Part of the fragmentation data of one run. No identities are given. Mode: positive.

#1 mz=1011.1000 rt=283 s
mass	rel. int.
462.2742	15.1
464.2786	83.3
465.2862	28.0
466.2734	10.3
482.2936	30.3
483.2834	8.1
500.3041	67.9
501.3058	16.4
504.2770	10.8
516.3004	15.8
522.2884	100.0
523.2870	27.9
524.2955	9.5
999.5954	8.4

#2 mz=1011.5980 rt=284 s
mass	rel. int.
208.0666	8.2
462.2668	16.1
464.2845	82.9
465.2908	18.8
482.2953	22.9
500.3039	90.9
501.3038	25.1
502.2986	8.7
504.2553	12.7
516.3012	16.4
522.2878	100.0
523.2901	29.8
524.2883	10.2
999.6110	8.8

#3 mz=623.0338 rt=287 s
mass	rel. int.
289.9429	9.1
331.9566	14.5
351.9589	11.2
353.9547	5.8
393.9695	26.7
413.9765	14.2
415.9703	16.5
455.9862	20.2
475.9940	24.4
477.9905	39.9
540.0051	100.0
541.0095	12.1
558.0189	37.1
623.0334	93.0

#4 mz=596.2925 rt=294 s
mass	rel. int.
269.1324	1.2
271.0984	1.2
287.1363	1.1
313.1340	1.1
534.2222	1.1
542.2546	1.5
554.2509	1.4
560.2612	2.5
562.2838	1.0
578.2798	9.0
579.2841	2.3
580.2916	2.1
594.2795	3.6
596.2919	100.0

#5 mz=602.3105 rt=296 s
mass	rel. int.
126.0252	5.6
227.1368	4.0
271.1053	3.8
287.1324	6.2
536.2192	4.7
564.2733	5.2
575.2555	3.8
583.2599	3.8
596.2927	6.0
597.2617	4.6
599.2781	9.6
600.1752	4.3
600.2952	78.6
602.3085	100.0

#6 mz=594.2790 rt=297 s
mass	rel. int.
148.0094	2.5
159.1147	2.0
256.0151	2.7
542.2352	2.5
558.2493	6.3
559.2730	3.4
560.2320	1.9
560.2584	2.0
572.2222	2.6
576.2662	22.9
577.2526	6.2
577.2816	4.6
578.2762	10.1
594.2755	100.0

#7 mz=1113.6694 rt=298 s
mass	rel. int.
502.2996	39.6
503.2719	7.0
503.3055	6.2
504.3149	100.0
505.3159	30.4
520.3065	39.7
521.3109	11.0
522.3252	71.7
523.3243	21.2
538.3149	10.6
540.3361	16.0
541.3353	8.5
558.3427	21.3
580.3271	14.4

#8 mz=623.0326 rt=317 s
mass	rel. int.
289.9450	5.8
331.9544	12.5
351.9593	12.4
393.9706	23.9
413.9770	14.1
415.9762	15.0
455.9857	18.0
457.9818	5.9
475.9936	22.5
477.9904	38.9
540.0066	100.0
541.0062	11.5
558.0177	32.7
623.0312	96.3

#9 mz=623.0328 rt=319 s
mass	rel. int.
289.9408	6.6
331.9536	11.7
351.9592	8.9
393.9712	22.2
413.9781	14.6
415.9728	13.8
455.9861	20.5
457.9799	6.9
475.9920	22.4
477.9892	35.5
540.0057	100.0
541.0076	10.0
558.0166	34.8
623.0325	92.6

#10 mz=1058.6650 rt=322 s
mass	rel. int.
504.3125	14.9
505.3162	4.7
506.3281	100.0
507.3306	31.4
508.3300	9.1
524.3364	9.9

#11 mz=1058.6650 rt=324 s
mass	rel. int.
504.3146	20.7
505.3159	7.0
506.3284	100.0
507.3317	30.5
508.3325	9.1
524.3394	8.0
525.3404	3.0

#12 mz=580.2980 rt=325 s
mass	rel. int.
542.2323	2.4
542.2715	2.5
543.2687	1.5
544.2715	9.6
545.2513	2.9
546.2817	1.5
560.1926	1.8
560.2706	5.6
561.2827	2.9
562.2910	19.3
563.2924	6.8
564.2996	1.7
578.2867	19.6
580.2984	100.0

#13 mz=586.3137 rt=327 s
mass	rel. int.
253.2022	7.8
365.3249	7.6
383.3309	10.3
407.3144	5.8
532.3157	7.7
547.2587	5.0
548.2893	7.1
562.2471	6.5
566.2944	7.7
568.3058	6.9
578.2878	5.0
584.2432	17.9
584.3016	41.8
586.3133	100.0

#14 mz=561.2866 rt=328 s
mass	rel. int.
142.9425	47.0
144.9398	10.4
148.0068	89.9
201.1669	12.5
255.2112	10.7
378.1801	8.9
441.3176	10.7
506.3282	7.3
526.2856	36.6
527.2941	9.0
528.3105	100.0
544.2834	6.8
546.3303	11.5
561.2837	38.0

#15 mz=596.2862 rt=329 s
mass	rel. int.
537.2547	13.1
555.1957	14.1
555.2633	91.1
556.2646	28.8
557.2673	16.7
559.2512	12.2
560.2496	21.4
572.2520	13.0
573.2775	100.0
574.2796	39.3
575.2655	14.7
576.2939	14.6
591.2858	15.4
594.3177	13.8

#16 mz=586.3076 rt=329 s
mass	rel. int.
121.0990	6.4
150.0421	5.1
187.1576	6.4
243.1933	4.1
255.1406	4.2
311.0113	4.5
353.3165	5.4
365.3203	4.9
437.1678	10.8
437.2038	6.0
555.2470	5.8
568.3115	4.7
584.3096	29.4
586.3145	100.0

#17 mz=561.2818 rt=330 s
mass	rel. int.
142.9179	7.7
142.9423	24.3
148.0077	100.0
159.1129	7.7
184.0710	7.1
378.1570	8.3
441.3392	12.7
506.3341	7.2
526.2958	45.3
527.3025	9.0
528.3064	71.8
529.3024	8.5
546.3227	9.1
561.2821	22.5

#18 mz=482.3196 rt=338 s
mass	rel. int.
95.0872	3.8
104.1109	24.2
125.0019	6.0
145.1013	6.3
146.1086	3.8
159.1202	4.7
184.0748	100.0
185.0755	12.3
187.1399	5.4
201.1676	6.0
299.2469	7.3
339.2691	4.3
365.3122	4.0
464.3085	4.9

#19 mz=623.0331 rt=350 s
mass	rel. int.
289.9467	6.2
290.9290	6.2
331.9543	19.5
351.9585	9.4
393.9709	22.6
413.9777	16.4
415.9756	15.5
455.9839	16.9
475.9937	27.4
477.9889	50.3
540.0056	100.0
541.0094	11.3
558.0153	37.5
623.0311	85.6

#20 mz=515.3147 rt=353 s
mass	rel. int.
104.1100	47.6
126.0261	3.4
146.9822	13.9
184.0765	5.8
208.0631	7.4
313.2747	22.8
337.2566	6.6
459.2479	100.0
460.2553	11.7
462.2736	4.2
478.2624	4.9
478.3344	9.1

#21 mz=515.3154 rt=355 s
mass	rel. int.
104.1117	70.1
126.0281	9.4
146.9805	20.7
177.0008	9.0
184.0744	8.5
208.0606	17.6
313.2744	20.6
337.2560	20.5
338.2481	10.4
459.2454	100.0
460.2388	8.7
462.2243	9.9
462.2653	17.1
463.2700	8.2

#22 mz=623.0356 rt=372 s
mass	rel. int.
289.9418	9.0
331.9549	14.2
351.9673	8.0
353.9552	8.0
393.9701	26.6
413.9773	12.2
415.9706	12.5
455.9856	17.3
475.9936	14.5
477.9896	34.2
540.0075	100.0
541.0054	10.7
558.0145	31.7
623.0307	74.0

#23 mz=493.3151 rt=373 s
mass	rel. int.
127.0392	3.9
150.9272	2.7
183.0267	3.9
184.0760	24.3
199.0959	3.4
201.1097	2.9
230.1165	2.8
243.1232	6.1
311.2696	2.7
313.2756	3.5
353.3112	3.8
421.2047	3.5
439.1839	3.0
493.3092	100.0

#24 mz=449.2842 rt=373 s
mass	rel. int.
95.0911	9.9
109.1071	5.7
111.0485	6.3
123.1198	5.9
170.9727	5.4
171.0729	7.4
215.0858	6.3
277.1015	8.7
279.2146	5.8
280.3001	5.5
288.9540	5.5
295.0039	5.9
368.9992	6.8
449.2906	100.0

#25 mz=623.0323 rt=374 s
mass	rel. int.
289.9450	7.6
331.9529	12.0
351.9609	8.6
353.9528	6.5
393.9706	21.8
413.9772	15.6
415.9702	11.8
455.9868	25.0
475.9910	20.2
477.9887	36.6
540.0063	100.0
541.0117	9.5
558.0149	30.7
623.0317	86.2

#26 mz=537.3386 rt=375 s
mass	rel. int.
104.1094	3.3
105.1159	1.7
147.9955	2.1
149.0267	1.6
171.0548	1.7
184.0733	17.7
185.0740	3.6
187.0959	1.6
265.0623	1.5
382.1467	1.4
400.9292	1.6
425.2123	2.6
520.2314	2.1
537.3399	100.0

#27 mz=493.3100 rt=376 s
mass	rel. int.
104.1115	2.4
127.0421	2.2
155.0709	2.8
163.1457	2.2
171.0673	1.9
184.0770	12.4
225.0303	2.2
232.0937	3.8
313.2705	2.4
320.8118	1.9
382.1941	1.9
491.0828	5.1
493.3127	100.0

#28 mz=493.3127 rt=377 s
mass	rel. int.
104.1096	4.3
105.0773	2.8
111.0499	2.8
132.9903	2.8
133.1021	2.8
184.0763	15.6
221.0651	3.1
230.1123	2.8
240.1032	3.2
269.1012	3.0
313.2646	3.8
353.2986	5.6
381.1875	3.4
493.3156	100.0

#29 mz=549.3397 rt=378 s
mass	rel. int.
104.1104	5.3
146.9842	25.3
166.0692	5.2
177.1130	7.9
184.0659	13.0
195.0065	5.0
247.2092	4.6
269.1466	4.8
301.1335	5.0
331.1826	6.3
341.2326	8.3
341.2990	25.7
487.2929	6.3
549.3427	100.0

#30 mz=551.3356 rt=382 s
mass	rel. int.
121.0694	41.0
133.0860	43.0
165.0975	22.9
177.1171	45.1
191.1150	20.6
199.0961	22.9
221.1012	20.0
247.2055	44.5
291.2374	21.4
451.2335	22.8
548.3323	43.3
548.8260	18.7
549.3472	100.0
549.8290	18.2

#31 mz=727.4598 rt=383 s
mass	rel. int.
725.4507	0.7
727.4600	100.0

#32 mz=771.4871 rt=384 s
mass	rel. int.
771.1318	0.5
771.4875	100.0

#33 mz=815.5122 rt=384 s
mass	rel. int.
184.0754	3.0
815.5132	100.0

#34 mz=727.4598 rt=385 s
mass	rel. int.
727.4606	100.0

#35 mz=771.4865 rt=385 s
mass	rel. int.
771.4868	100.0

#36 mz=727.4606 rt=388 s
mass	rel. int.
375.2495	0.5
727.4601	100.0

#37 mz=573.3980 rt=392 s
mass	rel. int.
121.0663	28.7
133.0631	13.5
133.0889	26.6
135.0869	14.1
147.0834	26.9
149.0992	20.8
163.1109	7.4
165.0954	17.0
177.1185	15.2
247.1761	23.3
247.2029	100.0
248.2084	12.2
249.2145	7.5
291.2276	31.6

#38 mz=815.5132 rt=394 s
mass	rel. int.
184.0255	3.4
184.0758	100.0
185.0778	12.0
815.5116	99.9

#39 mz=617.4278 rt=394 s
mass	rel. int.
121.0663	36.5
133.0902	42.6
147.0789	31.4
247.1756	30.5
247.2036	100.0
291.2366	56.3
331.9527	24.1
393.9589	34.1
455.9907	26.4
475.9724	22.8
477.9928	73.8
539.9413	30.3
540.0078	91.8
557.9960	42.2

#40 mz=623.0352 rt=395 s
mass	rel. int.
289.9506	7.0
331.9540	12.2
353.9553	7.7
393.9699	21.6
413.9768	17.0
415.9707	11.6
455.9889	25.5
457.9854	9.9
475.9931	23.6
477.9912	39.5
540.0034	100.0
541.0094	14.5
558.0154	32.0
623.0317	76.3

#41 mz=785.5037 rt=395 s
mass	rel. int.
184.0748	61.8
185.0774	3.7
785.5047	100.0

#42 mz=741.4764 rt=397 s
mass	rel. int.
125.0089	0.6
184.0769	1.4
185.0878	0.9
199.0602	0.6
209.1151	0.6
243.1223	0.6
261.2203	0.6
306.2511	1.0
315.1645	0.8
739.4672	0.6
741.4778	100.0

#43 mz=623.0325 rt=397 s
mass	rel. int.
289.9429	10.8
331.9543	15.6
351.9571	14.3
393.9691	27.1
413.9749	20.9
415.9734	14.3
455.9859	25.0
457.9856	8.3
475.9914	32.9
477.9908	42.6
540.0068	100.0
541.0123	12.8
558.0208	45.7
623.0301	96.8

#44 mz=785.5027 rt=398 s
mass	rel. int.
125.0028	2.1
184.0742	61.4
185.0778	5.3
782.5436	2.7
785.5042	100.0

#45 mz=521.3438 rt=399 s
mass	rel. int.
104.1095	2.0
111.0470	0.7
127.0407	1.7
155.0692	0.7
184.0763	13.1
232.0912	1.6
243.1166	1.0
262.1055	0.8
287.1560	0.8
341.3062	0.8
381.1853	0.9
421.2158	1.5
422.2268	1.0
521.3431	100.0

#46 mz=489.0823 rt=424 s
mass	rel. int.
149.0254	100.0
150.0218	9.1
167.0372	9.1
172.9583	43.9
174.9549	26.7
190.9701	55.0
191.9696	14.8
192.9646	17.8
245.0159	65.4
245.0709	22.2
247.0079	25.4
299.1260	86.2
300.1295	16.6
489.0789	53.9

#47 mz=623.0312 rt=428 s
mass	rel. int.
289.9452	7.4
331.9557	15.9
351.9616	12.2
393.9705	21.7
413.9723	12.8
415.9703	16.5
455.9831	23.6
457.9850	8.6
475.9906	25.3
477.9865	41.0
540.0049	100.0
541.0087	10.1
558.0182	32.9
623.0350	87.3

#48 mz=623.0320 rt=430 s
mass	rel. int.
125.9939	6.6
289.9406	6.6
331.9581	12.1
351.9593	10.3
393.9691	24.9
413.9768	15.5
415.9719	17.2
455.9880	27.9
475.9905	22.4
477.9905	42.4
540.0065	96.2
541.0114	16.6
558.0159	33.4
623.0320	100.0

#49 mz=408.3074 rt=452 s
mass	rel. int.
98.9872	4.5
104.1118	7.6
125.0001	15.1
184.0769	100.0
185.0761	5.4
186.9864	5.4
192.1333	8.5
250.1823	17.2
264.2690	31.7
265.2713	7.4
313.2001	4.7
339.2213	6.4
343.1761	5.2
357.2283	6.1

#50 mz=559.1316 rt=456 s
mass	rel. int.
120.9948	6.5
143.9729	5.5
149.0242	6.2
198.9699	5.2
204.0713	6.6
215.0700	6.5
225.2419	5.5
228.0332	6.5
301.0512	6.4
385.0671	5.3
559.1298	100.0

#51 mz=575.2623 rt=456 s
mass	rel. int.
203.0754	14.9
227.0884	14.9
267.1255	13.2
353.1819	36.7
355.1940	18.1
371.1802	17.2
373.2007	34.0
447.0902	12.9
465.1332	14.7
519.2107	21.6
521.2119	100.0

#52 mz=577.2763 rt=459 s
mass	rel. int.
203.0724	9.5
245.0800	3.0
355.1801	7.3
356.1759	1.3
373.1969	8.2
374.2010	2.1
447.1390	7.0
448.1445	2.8
465.1489	1.7
521.2131	14.2
522.1786	2.7
522.2188	6.3
523.2055	1.2
577.2764	100.0

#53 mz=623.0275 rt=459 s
mass	rel. int.
289.9469	9.6
290.9249	9.2
331.9517	15.8
351.9638	11.9
393.9669	19.8
413.9762	15.8
415.9662	12.1
455.9861	14.4
475.9981	25.4
477.9865	39.0
540.0057	100.0
558.0138	31.6
559.0278	9.6
623.0329	87.4

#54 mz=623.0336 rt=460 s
mass	rel. int.
289.9458	8.4
331.9539	18.1
351.9588	10.5
393.9696	26.8
413.9758	11.2
415.9724	14.3
455.9864	27.3
475.9924	20.3
477.9897	39.8
539.8803	7.3
540.0072	100.0
541.0168	11.4
558.0125	29.2
623.0341	84.2

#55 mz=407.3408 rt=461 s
mass	rel. int.
125.0018	9.6
135.0070	8.7
150.9878	5.0
161.9819	5.9
169.0267	5.4
184.0738	100.0
185.0789	13.5
226.0452	5.0
264.2695	68.0
265.2449	6.9
265.2774	21.8
333.1440	5.9
360.3251	15.2

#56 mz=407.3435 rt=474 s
mass	rel. int.
125.0061	9.3
137.0005	4.5
184.0756	100.0
185.0772	14.6
188.9989	5.3
264.2682	38.1
265.2299	4.1
265.2687	7.2
266.2807	4.3

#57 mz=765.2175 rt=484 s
mass	rel. int.
125.0023	5.0
149.0134	11.2
149.0291	8.8
184.0431	13.9
184.0770	100.0
185.0751	14.7
186.0749	12.8
200.9499	4.9
203.0759	9.1
489.0655	10.5
490.1041	4.6
491.0822	6.4
575.2661	4.9
765.2193	17.9

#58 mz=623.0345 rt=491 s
mass	rel. int.
289.9426	7.7
291.9391	8.3
331.9535	14.8
351.9536	10.8
393.9717	31.1
413.9758	14.3
415.9568	13.5
455.9912	19.1
475.9960	26.7
477.9906	36.2
540.0073	86.0
541.0056	9.8
558.0155	29.9
623.0319	100.0

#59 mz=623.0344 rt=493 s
mass	rel. int.
204.9717	9.3
331.9506	14.2
351.9571	13.7
393.9706	22.2
413.9749	18.2
415.9733	16.4
455.9871	25.6
457.9845	10.7
475.9923	28.9
477.9847	48.0
540.0083	100.0
541.0134	15.4
558.0219	29.6
623.0323	80.1

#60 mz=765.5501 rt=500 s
mass	rel. int.
95.0744	3.0
149.0264	7.7
184.0367	3.4
184.0723	60.7
184.8864	4.0
185.0795	5.9
187.0197	3.4
203.0715	10.1
311.0281	3.7
545.1293	3.4
547.1199	4.4
693.1587	3.6
695.1385	3.3
765.5453	100.0

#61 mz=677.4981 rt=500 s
mass	rel. int.
119.9948	3.4
127.0450	4.7
178.1238	2.9
184.0743	30.9
184.8889	4.8
185.0825	3.5
216.0985	4.5
540.3988	3.6
675.4595	3.9
677.4929	100.0

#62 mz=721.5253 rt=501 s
mass	rel. int.
104.1158	1.6
136.0126	1.3
145.1071	1.5
172.0398	1.3
184.0741	22.9
184.8940	1.8
185.0748	4.9
199.0917	1.4
226.9402	2.1
246.1044	2.3
274.0973	1.5
284.2546	1.4
538.7255	1.6
721.5219	100.0

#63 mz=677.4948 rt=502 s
mass	rel. int.
111.0421	1.7
184.0765	19.2
185.0741	2.0
199.0936	2.2
200.9419	2.9
218.0477	1.3
337.1288	1.3
677.4933	100.0

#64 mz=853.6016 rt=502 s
mass	rel. int.
146.9824	8.1
184.0742	17.2
315.1771	3.8
340.2358	3.4
672.6291	9.3
673.5137	7.5
673.5453	10.3
673.6273	3.5
674.5336	4.7
796.6190	9.4
797.4999	9.0
797.6428	3.2
798.5146	3.9
853.5956	100.0

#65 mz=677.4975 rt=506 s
mass	rel. int.
127.0415	0.6
135.0072	0.7
171.0668	1.5
184.0279	0.6
184.0757	7.4
184.8914	1.1
185.0878	0.6
188.0621	0.6
199.0940	1.8
201.0790	0.6
232.1053	0.7
271.1505	0.9
377.3574	0.5
677.4952	100.0

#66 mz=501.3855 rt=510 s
mass	rel. int.
184.8914	8.6
252.8822	10.9
274.1166	5.3
304.1731	6.2
375.2533	7.6
501.3866	100.0

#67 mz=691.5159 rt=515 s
mass	rel. int.
176.0668	6.2
184.0306	7.1
184.0751	100.0
184.8786	6.4
184.9836	10.9
185.0791	6.5
216.9207	9.5
284.8055	7.1
302.8008	6.1
373.7647	6.8
378.1816	9.0

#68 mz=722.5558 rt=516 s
mass	rel. int.
120.9696	1.1
134.9998	0.6
146.9654	0.6
158.9698	0.7
184.0762	6.1
203.0538	1.3
315.1717	0.7
482.8312	0.7
523.7776	0.7
542.5005	1.1
560.4622	0.9
562.4848	0.8
666.4652	0.9
722.5501	100.0

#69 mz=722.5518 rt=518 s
mass	rel. int.
121.1072	1.6
135.1086	1.5
158.9722	1.7
184.0324	1.4
184.0772	19.2
185.0426	1.3
185.0813	2.9
195.0033	1.4
226.9471	2.3
284.7964	1.7
314.1144	1.4
460.8119	1.5
560.5081	2.2
722.5528	100.0

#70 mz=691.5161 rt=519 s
mass	rel. int.
126.0308	3.8
184.0759	100.0
185.0773	4.5
200.9570	4.3
282.3000	3.8
691.5088	52.9

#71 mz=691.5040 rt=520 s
mass	rel. int.
107.9760	4.7
158.9683	5.5
184.0752	100.0
184.8902	7.1
185.0729	11.4
199.1115	5.0
200.9512	5.0
244.9759	4.5
284.8090	8.5
383.2932	5.6
420.7923	5.3
691.5135	48.5

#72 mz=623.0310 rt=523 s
mass	rel. int.
287.9502	10.5
331.9514	19.8
351.9603	13.0
393.9700	30.3
413.9739	19.3
415.9761	16.5
455.9865	21.2
457.9759	9.4
475.9924	26.4
477.9843	35.9
540.0040	100.0
541.0165	14.3
558.0154	39.1
623.0311	62.3

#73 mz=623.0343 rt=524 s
mass	rel. int.
331.9534	12.0
393.9731	28.2
413.9771	21.6
415.9742	16.0
455.9875	22.2
457.9814	8.7
475.9966	31.2
477.9896	33.0
478.9826	9.3
539.9358	12.8
540.0041	100.0
541.0116	11.3
558.0197	33.1
623.0300	75.0

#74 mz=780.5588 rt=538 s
mass	rel. int.
146.9822	38.0
158.9674	5.9
164.9992	9.1
184.0748	100.0
205.9426	6.6
226.9671	7.5
342.7703	10.9
446.7132	7.3
575.4991	8.4
597.4807	13.1
598.4846	12.9
721.4703	11.3
723.5469	7.3
780.5596	8.8

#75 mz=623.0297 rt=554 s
mass	rel. int.
289.9435	15.4
331.9522	19.4
351.9619	17.2
393.9679	25.9
413.9805	13.7
415.9668	22.8
455.9987	17.6
475.9985	18.1
477.9855	60.8
478.9901	15.6
540.0074	100.0
541.0071	18.5
558.0208	36.9
623.0320	92.9

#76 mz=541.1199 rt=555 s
mass	rel. int.
135.0007	1.2
158.9683	0.8
167.0567	0.9
169.0579	0.8
184.8885	0.8
200.9546	1.2
256.2655	1.6
281.0555	0.7
299.0601	1.1
300.0570	1.2
301.0577	2.8
344.9738	0.7
345.9744	0.7
541.1188	100.0

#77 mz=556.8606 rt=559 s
mass	rel. int.
135.0048	20.2
144.9260	22.6
158.9676	43.9
184.9733	28.8
193.0509	21.8
216.9247	60.9
218.9181	38.8
221.1193	20.2
226.9528	100.0
252.9335	23.4
287.0477	19.7
302.8108	22.4
554.4050	24.3

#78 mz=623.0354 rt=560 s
mass	rel. int.
226.9488	14.2
309.9457	13.9
331.9532	23.2
351.9647	18.1
393.9659	34.2
413.9763	31.5
455.9832	29.2
475.9877	21.8
477.9819	49.0
539.9998	78.6
540.9972	28.0
557.9775	18.5
558.0194	39.7
623.0336	100.0

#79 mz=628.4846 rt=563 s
mass	rel. int.
158.9592	7.1
184.8843	9.4
226.9520	14.9
284.8170	5.2
322.9883	4.6
560.3829	6.1
560.4905	100.0
561.3600	7.8
561.5012	50.6
562.4947	5.9

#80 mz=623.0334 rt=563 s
mass	rel. int.
158.9686	11.8
226.9518	18.7
274.9191	9.3
331.9550	11.4
351.9550	15.1
393.9626	18.3
413.9773	12.0
415.9724	22.3
455.9884	34.6
475.9984	21.6
477.9877	43.3
540.0074	100.0
558.0169	39.9
623.0294	75.9

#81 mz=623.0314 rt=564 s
mass	rel. int.
226.9541	15.0
269.9416	15.2
351.9561	19.5
393.9723	37.3
413.9733	18.3
415.9757	26.7
455.9892	15.6
475.9996	16.0
477.9555	16.5
477.9930	30.9
538.0212	15.2
540.0091	100.0
558.0181	37.0
623.0330	85.9

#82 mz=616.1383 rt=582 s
mass	rel. int.
167.0601	41.0
239.0967	62.0
240.0941	26.4
241.0963	33.1
287.0047	31.9
299.0680	26.2
300.0606	33.2
301.0542	58.5
302.0612	20.2
356.0628	22.6
357.0645	48.3
358.0724	30.0
359.0581	23.0
616.1310	100.0

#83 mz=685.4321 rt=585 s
mass	rel. int.
685.1705	0.8
685.4318	100.0

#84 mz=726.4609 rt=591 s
mass	rel. int.
216.9244	5.2
226.9523	4.3
685.2894	4.3
685.4360	100.0
686.4369	47.3
687.4405	12.8

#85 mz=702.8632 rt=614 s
mass	rel. int.
158.9662	28.9
216.9181	7.0
226.8801	4.4
226.9524	100.0
227.9536	9.8
228.9501	5.9
250.1688	4.1
263.0876	6.4
294.9419	13.6
298.0253	8.0
320.8553	5.6
349.9371	5.0
362.9230	4.9
567.2717	4.2

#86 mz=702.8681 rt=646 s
mass	rel. int.
158.9644	30.2
162.0474	4.1
216.9284	4.8
226.9525	100.0
227.9553	11.1
256.9126	4.0
270.9616	3.5
294.9257	5.9
297.9982	5.0
304.9934	3.3
362.9193	6.9
430.9208	3.7
432.9941	4.4
500.9534	3.7

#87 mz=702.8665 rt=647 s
mass	rel. int.
158.9680	37.7
162.0490	4.3
226.9517	100.0
227.9493	7.0
294.9417	14.2
362.9292	5.3

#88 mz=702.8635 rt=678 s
mass	rel. int.
158.9682	41.3
226.9545	100.0
227.9542	7.3
242.9343	4.8
282.1312	5.3
294.8928	5.0
294.9398	11.7
299.1245	5.0
362.9402	5.9
365.1054	5.1
568.9791	5.0

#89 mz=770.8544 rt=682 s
mass	rel. int.
158.9509	11.2
158.9727	13.9
162.0053	6.1
162.0509	7.9
226.9552	100.0
238.9341	5.5
294.9445	11.5
362.9162	8.9
363.9145	8.4

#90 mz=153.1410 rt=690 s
mass	rel. int.
96.0842	6.9
112.0991	5.5
125.1096	17.5
153.1417	100.0

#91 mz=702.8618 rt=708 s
mass	rel. int.
158.9655	31.0
162.0538	6.0
176.0717	5.0
226.9549	100.0
227.9474	4.7
294.9413	18.5
362.8971	5.2
365.0309	4.6

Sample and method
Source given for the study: animalia
MS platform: maXis
Preparation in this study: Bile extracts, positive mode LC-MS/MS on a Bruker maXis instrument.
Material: bile
Method: positive mode LC-MS/MS, maXis
Title: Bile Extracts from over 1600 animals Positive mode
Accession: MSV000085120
